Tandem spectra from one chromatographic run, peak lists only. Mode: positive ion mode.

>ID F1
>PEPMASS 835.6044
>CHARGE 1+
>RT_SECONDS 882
|m/z (Th)|Int. (%)|
|---:|---:|
|507.368|5|
|525.360|8|
|549.986|2|
|550.488|4|
|551.242|6|
|567.920|2|
|650.534|4|
|651.470|10|
|652.544|9|
|774.237|4|
|775.320|100|
|775.903|18|
|776.419|72|
|818.276|3|

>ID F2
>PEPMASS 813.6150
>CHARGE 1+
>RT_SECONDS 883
|m/z (Th)|Int. (%)|
|---:|---:|
|184.067|100|
|185.046|23|
|186.023|9|
|349.263|3|
|443.291|5|
|463.161|14|
|464.175|6|
|506.123|3|
|508.232|11|
|509.378|5|
|526.438|2|
|527.695|3|
|528.235|40|
|529.229|17|
|769.439|6|
|770.540|9|

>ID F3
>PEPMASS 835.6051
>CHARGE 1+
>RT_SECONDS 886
|m/z (Th)|Int. (%)|
|---:|---:|
|506.280|4|
|524.363|4|
|550.374|3|
|551.418|3|
|650.424|2|
|651.570|10|
|652.633|8|
|774.297|9|
|775.400|100|
|776.513|67|

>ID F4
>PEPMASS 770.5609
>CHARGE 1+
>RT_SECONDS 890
|m/z (Th)|Int. (%)|
|---:|---:|
|341.289|5|
|342.353|4|
|627.460|13|
|628.480|87|
|629.462|100|

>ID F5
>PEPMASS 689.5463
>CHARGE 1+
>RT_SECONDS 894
|m/z (Th)|Int. (%)|
|---:|---:|
|310.273|3|
|328.172|10|
|337.313|17|
|339.091|3|
|351.166|100|
|353.242|44|
|361.167|12|
|387.087|12|
|407.320|70|
|408.313|7|
|409.435|18|
|410.273|2|
|432.192|10|
|432.870|7|
|493.091|2|
|531.234|5|
|547.273|2|
|671.220|6|
|672.455|2|

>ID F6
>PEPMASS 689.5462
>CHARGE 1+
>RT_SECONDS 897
|m/z (Th)|Int. (%)|
|---:|---:|
|339.224|4|
|343.038|4|
|351.230|100|
|353.209|35|
|359.187|9|
|405.408|6|
|407.231|35|
|409.234|27|
|429.962|4|
|431.885|11|
|444.371|7|
|646.545|2|

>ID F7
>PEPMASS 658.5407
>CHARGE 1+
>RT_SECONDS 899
|m/z (Th)|Int. (%)|
|---:|---:|
|227.140|3|
|269.329|4|
|287.241|4|
|293.148|15|
|311.156|24|
|313.216|100|
|337.220|26|
|361.277|3|
|385.264|13|
|623.420|21|
|641.415|75|

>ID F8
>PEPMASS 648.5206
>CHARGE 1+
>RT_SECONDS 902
|m/z (Th)|Int. (%)|
|---:|---:|
|189.235|2|
|201.094|7|
|203.126|6|
|259.265|3|
|269.168|20|
|287.184|40|
|327.178|100|
|487.319|49|
|613.438|3|
|631.316|33|

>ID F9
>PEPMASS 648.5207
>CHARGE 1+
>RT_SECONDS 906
|m/z (Th)|Int. (%)|
|---:|---:|
|189.244|3|
|201.076|6|
|203.246|6|
|259.285|3|
|269.184|21|
|287.187|45|
|327.173|100|
|487.280|44|
|631.261|34|

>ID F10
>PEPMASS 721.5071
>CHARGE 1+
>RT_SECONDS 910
|m/z (Th)|Int. (%)|
|---:|---:|
|184.138|100|
|385.417|8|
|395.220|8|
|421.364|3|
|423.369|30|
|447.305|20|
|578.689|9|
|579.415|19|
|580.501|7|
|584.317|8|
|601.531|25|
|619.455|5|
|653.000|4|
|661.364|3|
|663.615|71|
|686.596|20|
|702.909|3|
|703.834|22|
|704.501|8|

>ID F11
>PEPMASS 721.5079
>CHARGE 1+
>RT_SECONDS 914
|m/z (Th)|Int. (%)|
|---:|---:|
|184.201|100|
|314.364|3|
|422.091|3|
|447.285|11|
|449.000|3|
|449.541|12|
|494.364|4|
|535.818|3|
|573.529|16|
|579.653|43|
|580.674|8|
|614.636|4|
|663.518|37|
|675.182|3|

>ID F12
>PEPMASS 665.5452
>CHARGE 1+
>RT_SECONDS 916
|m/z (Th)|Int. (%)|
|---:|---:|
|327.335|12|
|329.305|3|
|351.349|6|
|352.323|18|
|353.313|21|
|359.398|6|
|361.313|5|
|367.345|6|
|383.244|13|
|384.407|4|
|385.265|5|
|407.035|3|
|408.177|16|
|409.308|16|
|552.313|14|
|553.129|29|
|607.352|3|
|608.280|26|
|609.365|100|
|630.443|11|
|647.485|4|
|648.544|10|

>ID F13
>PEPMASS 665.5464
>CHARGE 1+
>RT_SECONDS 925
|m/z (Th)|Int. (%)|
|---:|---:|
|313.327|3|
|327.133|16|
|339.376|6|
|351.191|11|
|352.212|21|
|353.291|14|
|361.268|5|
|365.207|3|
|366.418|3|
|383.264|14|
|385.248|5|
|407.323|9|
|408.147|14|
|409.226|15|
|528.835|3|
|552.206|16|
|553.322|26|
|596.318|2|
|608.246|16|
|609.254|100|
|648.500|14|

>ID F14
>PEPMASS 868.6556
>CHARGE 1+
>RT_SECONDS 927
|m/z (Th)|Int. (%)|
|---:|---:|
|502.350|21|
|585.138|10|
|786.420|11|
|808.460|100|
|809.000|4|
|810.265|30|
|810.800|27|

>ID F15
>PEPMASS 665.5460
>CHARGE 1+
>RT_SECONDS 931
|m/z (Th)|Int. (%)|
|---:|---:|
|311.371|3|
|327.270|15|
|329.316|2|
|339.178|6|
|351.169|18|
|352.289|17|
|353.237|8|
|359.239|2|
|361.379|5|
|383.156|18|
|385.238|6|
|407.218|10|
|408.193|24|
|409.265|15|
|552.302|13|
|553.408|16|
|608.349|29|
|609.260|100|
|630.533|3|
|647.519|2|
|648.584|3|

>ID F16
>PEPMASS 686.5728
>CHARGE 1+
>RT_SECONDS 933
|m/z (Th)|Int. (%)|
|---:|---:|
|223.222|4|
|266.949|5|
|311.190|7|
|313.238|29|
|339.335|47|
|340.338|31|
|341.148|37|
|342.054|8|
|343.016|33|
|355.095|22|
|356.026|13|
|357.162|11|
|371.164|4|
|387.186|5|
|411.376|7|
|429.038|40|
|429.974|42|
|430.980|81|
|505.092|5|
|641.691|5|
|651.494|13|
|669.362|100|

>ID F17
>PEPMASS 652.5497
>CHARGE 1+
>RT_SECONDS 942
|m/z (Th)|Int. (%)|
|---:|---:|
|198.182|4|
|261.273|4|
|290.356|13|
|328.272|21|
|353.198|34|
|355.180|58|
|370.372|10|
|379.434|17|
|381.309|7|
|383.269|10|
|407.225|8|
|463.442|54|
|477.404|12|
|489.135|8|
|490.577|34|
|491.460|100|
|493.253|14|
|551.636|4|
|584.921|16|
|617.444|54|
|635.208|84|
|635.772|6|

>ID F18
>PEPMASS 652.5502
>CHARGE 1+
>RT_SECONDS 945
|m/z (Th)|Int. (%)|
|---:|---:|
|176.050|5|
|177.032|7|
|223.999|10|
|262.861|9|
|290.315|5|
|327.273|19|
|353.424|18|
|355.356|33|
|357.326|5|
|379.284|12|
|381.405|7|
|463.333|30|
|489.314|10|
|490.526|15|
|491.452|100|
|493.286|10|
|516.680|8|
|584.764|7|
|617.531|28|
|633.591|5|
|634.654|13|
|635.396|89|

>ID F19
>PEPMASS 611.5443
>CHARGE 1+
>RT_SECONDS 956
|m/z (Th)|Int. (%)|
|---:|---:|
|221.171|5|
|222.130|3|
|246.231|2|
|267.104|3|
|268.089|2|
|281.947|3|
|311.218|10|
|312.208|11|
|313.204|48|
|314.251|46|
|337.256|23|
|338.207|26|
|339.374|17|
|340.329|17|
|354.998|33|
|356.002|52|
|576.400|100|
|577.995|4|
|593.845|26|
|594.564|33|

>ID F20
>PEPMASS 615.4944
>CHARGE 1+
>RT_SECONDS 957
|m/z (Th)|Int. (%)|
|---:|---:|
|277.081|5|
|303.224|23|
|311.273|5|
|313.170|12|
|333.272|12|
|335.264|7|
|337.169|19|
|339.272|12|
|341.102|5|
|342.269|2|
|359.183|100|
|361.166|24|
|597.911|4|

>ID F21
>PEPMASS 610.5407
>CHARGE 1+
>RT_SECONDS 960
|m/z (Th)|Int. (%)|
|---:|---:|
|245.247|2|
|263.175|7|
|311.210|22|
|313.222|94|
|331.195|2|
|337.230|49|
|339.253|33|
|355.085|20|
|575.452|100|
|592.712|11|
|593.415|38|

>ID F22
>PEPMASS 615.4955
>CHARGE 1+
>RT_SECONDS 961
|m/z (Th)|Int. (%)|
|---:|---:|
|277.323|2|
|303.213|20|
|311.267|5|
|313.363|13|
|333.202|10|
|335.313|10|
|337.311|16|
|339.310|10|
|342.108|2|
|359.159|100|
|361.204|28|
|597.402|3|

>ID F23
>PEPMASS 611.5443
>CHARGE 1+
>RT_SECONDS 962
|m/z (Th)|Int. (%)|
|---:|---:|
|221.158|2|
|263.267|2|
|264.259|2|
|267.055|4|
|268.144|3|
|281.119|2|
|282.076|3|
|311.241|8|
|312.272|9|
|313.230|49|
|314.218|49|
|337.222|18|
|338.223|25|
|339.210|15|
|340.194|19|
|354.993|27|
|355.954|47|
|371.881|3|
|575.477|6|
|576.407|100|
|593.389|6|
|594.314|58|

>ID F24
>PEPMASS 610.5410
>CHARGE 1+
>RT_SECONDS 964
|m/z (Th)|Int. (%)|
|---:|---:|
|245.198|3|
|263.265|7|
|311.217|20|
|313.208|95|
|331.000|2|
|337.202|53|
|339.216|34|
|355.078|15|
|575.406|100|
|592.655|9|
|593.347|45|

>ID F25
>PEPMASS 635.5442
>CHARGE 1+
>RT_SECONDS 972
|m/z (Th)|Int. (%)|
|---:|---:|
|269.237|7|
|287.125|15|
|288.145|13|
|313.223|52|
|314.219|63|
|361.318|7|
|362.243|9|
|498.825|4|
|600.497|25|
|617.673|3|
|618.352|100|

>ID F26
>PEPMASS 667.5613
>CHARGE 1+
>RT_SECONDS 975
|m/z (Th)|Int. (%)|
|---:|---:|
|309.295|20|
|311.240|100|
|312.363|27|
|327.154|46|
|328.225|29|
|329.136|32|
|339.362|24|
|340.418|13|
|354.342|30|
|362.312|13|
|367.348|26|
|368.342|21|
|369.361|8|
|383.182|46|
|384.267|31|
|385.146|38|
|409.379|14|
|410.119|19|
|478.456|8|
|598.644|12|
|649.379|21|
|650.377|12|

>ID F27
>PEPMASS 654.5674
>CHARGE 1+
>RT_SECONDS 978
|m/z (Th)|Int. (%)|
|---:|---:|
|297.319|21|
|299.683|3|
|327.275|8|
|355.245|100|
|379.273|2|
|381.381|29|
|383.380|13|
|399.492|5|
|434.224|4|
|465.422|59|
|467.486|11|
|493.373|79|
|498.374|10|
|585.899|10|
|591.457|12|
|609.595|3|
|619.527|25|
|633.855|4|
|636.773|22|
|637.361|26|

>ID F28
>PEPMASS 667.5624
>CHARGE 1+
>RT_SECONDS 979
|m/z (Th)|Int. (%)|
|---:|---:|
|283.259|26|
|311.352|100|
|312.218|23|
|327.251|82|
|328.258|55|
|329.238|49|
|339.394|41|
|340.298|21|
|353.286|21|
|354.328|20|
|361.162|30|
|362.227|22|
|367.293|63|
|368.305|17|
|383.277|71|
|384.207|65|
|385.200|40|
|409.348|32|
|410.263|57|
|598.883|26|
|649.520|22|
|650.457|22|

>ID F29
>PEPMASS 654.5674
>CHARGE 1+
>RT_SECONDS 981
|m/z (Th)|Int. (%)|
|---:|---:|
|175.224|4|
|297.346|6|
|298.304|22|
|353.133|6|
|355.235|100|
|357.282|17|
|372.103|9|
|381.267|37|
|383.345|26|
|465.323|67|
|478.833|13|
|479.372|21|
|493.452|89|
|517.783|10|
|523.537|9|
|528.903|12|
|577.492|4|
|586.017|5|
|591.379|11|
|619.429|21|
|636.469|7|
|637.116|50|

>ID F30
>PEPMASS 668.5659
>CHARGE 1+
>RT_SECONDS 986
|m/z (Th)|Int. (%)|
|---:|---:|
|283.269|45|
|311.338|74|
|329.176|9|
|330.270|7|
|342.220|5|
|355.373|10|
|367.276|12|
|369.329|100|
|395.222|42|
|397.423|16|
|465.407|6|
|467.230|5|
|479.502|8|
|493.369|38|
|531.827|16|
|549.385|20|
|577.578|7|
|599.673|5|
|600.653|18|
|610.722|12|
|650.991|33|
|651.564|11|

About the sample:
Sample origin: Mus musculus
MS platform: LTQ-FT Thermo Scientific
Preparation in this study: Lipid droplets isolated from mouse liver, lipids extracted, diluted 1:50 for TG and 1:3 for phospholipids; reverse-phase C18 UHPLC (Hypersil GOLD) with positive ESI on LTQ-FT Ultra.
Material: hepatocyte lipid droplets
Method: TG positive mode LC-MS, LTQ ion trap
Treatment: fed high-fat diet
Genotype: wild type
Data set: MetaboLights MTBLS26 - GNPS Lipidomic analysis of lipid droplets from murine hepatocytes reveals distinct signatures for nutritional stress.
